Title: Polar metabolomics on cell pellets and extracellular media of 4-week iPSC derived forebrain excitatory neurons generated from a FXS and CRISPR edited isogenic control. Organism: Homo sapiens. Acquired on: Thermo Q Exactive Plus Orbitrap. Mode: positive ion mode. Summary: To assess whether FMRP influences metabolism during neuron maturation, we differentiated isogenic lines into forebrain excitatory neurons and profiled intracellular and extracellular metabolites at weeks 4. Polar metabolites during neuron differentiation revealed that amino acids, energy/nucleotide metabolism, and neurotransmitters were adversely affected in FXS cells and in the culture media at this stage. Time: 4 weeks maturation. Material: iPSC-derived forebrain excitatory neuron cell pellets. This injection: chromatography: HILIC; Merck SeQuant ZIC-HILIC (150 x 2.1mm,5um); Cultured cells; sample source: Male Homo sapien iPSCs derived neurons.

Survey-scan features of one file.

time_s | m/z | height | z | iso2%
860 | 74.095 | 7.8e4 | - | -
860 | 181.031 | 6.3e4 | - | -
860 | 400.244 | 5.8e4 | - | -
860 | 113.104 | 3.7e4 | - | -
860 | 196.126 | 3.5e4 | - | -
862 | 152.107 | 7.4e4 | - | -
862 | 106.052 | 4.3e4 | - | -
862 | 161.999 | 3.6e4 | - | -
862 | 112.062 | 3.6e4 | - | -
863 | 139.018 | 6.4e5 | - | -
863 | 167.118 | 6.2e4 | - | -
863 | 128.144 | 6.0e4 | - | -
863 | 178.036 | 4.6e4 | - | -
863 | 123.117 | 4.4e4 | - | -
863 | 200.165 | 4.3e4 | - | -
863 | 127.062 | 4.3e4 | - | -
865 | 167.154 | 5.7e4 | - | -
865 | 238.180 | 4.5e4 | - | -
865 | 203.184 | 3.7e4 | - | -
866 | 197.009 | 5.8e4 | - | -
866 | 112.040 | 4.4e4 | - | -
866 | 215.158 | 4.2e4 | - | -
866 | 96.064 | 3.6e4 | - | -
866 | 147.066 | 3.3e4 | - | -
867 | 118.087 | 9.0e5 | - | -
867 | 217.950 | 1.1e5 | - | -
867 | 84.064 | 5.4e4 | - | -
867 | 213.149 | 5.2e4 | - | -
867 | 310.216 | 4.0e4 | - | -
867 | 180.138 | 3.5e4 | - | -
869 | 268.104 | 4.3e4 | - | -
869 | 188.092 | 4.3e4 | - | -
869 | 126.077 | 4.2e4 | - | -
870 | 133.101 | 5.8e4 | - | -
870 | 389.345 | 4.4e4 | - | -
870 | 114.105 | 3.9e4 | - | -
872 | 301.147 | 1.1e5 | - | -
872 | 162.929 | 5.0e4 | - | -
872 | 326.280 | 4.7e4 | - | -
872 | 240.143 | 4.0e4 | - | -
872 | 388.181 | 4.0e4 | - | -
872 | 209.190 | 3.4e4 | - | -
873 | 183.078 | 9.1e4 | - | -
873 | 340.884 | 6.1e4 | - | -
873 | 193.122 | 4.9e4 | - | -
873 | 181.108 | 4.0e4 | - | -
875 | 165.071 | 7.1e4 | - | -
875 | 213.094 | 4.0e4 | - | -
875 | 220.206 | 3.9e4 | - | -
876 | 150.066 | 5.6e4 | - | -
876 | 149.096 | 4.4e4 | - | -
876 | 217.191 | 3.6e4 | - | -
878 | 185.165 | 5.2e4 | - | -
878 | 183.102 | 4.8e4 | - | -
878 | 358.234 | 4.2e4 | - | -
878 | 251.201 | 3.9e4 | - | -
879 | 168.066 | 4.6e4 | - | -
879 | 196.126 | 4.6e4 | - | -
879 | 76.040 | 4.5e4 | - | -
879 | 195.975 | 4.3e4 | - | -
879 | 192.175 | 4.0e4 | - | -
879 | 177.113 | 3.8e4 | - | -
881 | 290.269 | 5.6e4 | - | -
881 | 160.116 | 4.4e4 | - | -
881 | 143.118 | 4.4e4 | - | -
882 | 239.932 | 6.0e4 | - | -
882 | 167.154 | 5.7e4 | - | -
882 | 191.180 | 5.2e4 | - | -
882 | 141.091 | 3.9e4 | - | -
882 | 75.064 | 3.9e4 | - | -
882 | 112.040 | 3.7e4 | - | -
883 | 74.095 | 7.1e4 | - | -
883 | 212.165 | 5.3e4 | - | -
883 | 226.180 | 5.3e4 | - | -
883 | 212.128 | 5.2e4 | - | -
883 | 133.076 | 5.2e4 | - | -
883 | 142.098 | 4.5e4 | - | -
883 | 285.200 | 3.5e4 | - | -
885 | 180.045 | 1.0e5 | - | -
885 | 274.910 | 4.6e4 | - | -
886 | 71.069 | 6.3e4 | - | -
886 | 157.989 | 5.3e4 | - | -
886 | 142.061 | 4.3e4 | - | -
886 | 205.004 | 4.3e4 | - | -
886 | 103.132 | 3.3e4 | - | -
888 | 126.103 | 5.2e4 | - | -
888 | 211.097 | 4.2e4 | - | -
889 | 146.165 | 7.5e5 | - | -
889 | 237.164 | 6.6e4 | - | -
889 | 197.009 | 6.3e4 | - | -
889 | 201.160 | 5.3e4 | - | -
889 | 234.149 | 4.1e4 | - | -
891 | 139.018 | 6.4e5 | - | -
891 | 166.065 | 1.5e5 | - | -
891 | 186.961 | 7.4e4 | - | -
891 | 186.149 | 5.4e4 | - | -
891 | 313.176 | 5.0e4 | - | -
891 | 159.157 | 4.4e4 | - | -
891 | 132.150 | 4.0e4 | - | -
891 | 217.191 | 3.8e4 | - | -
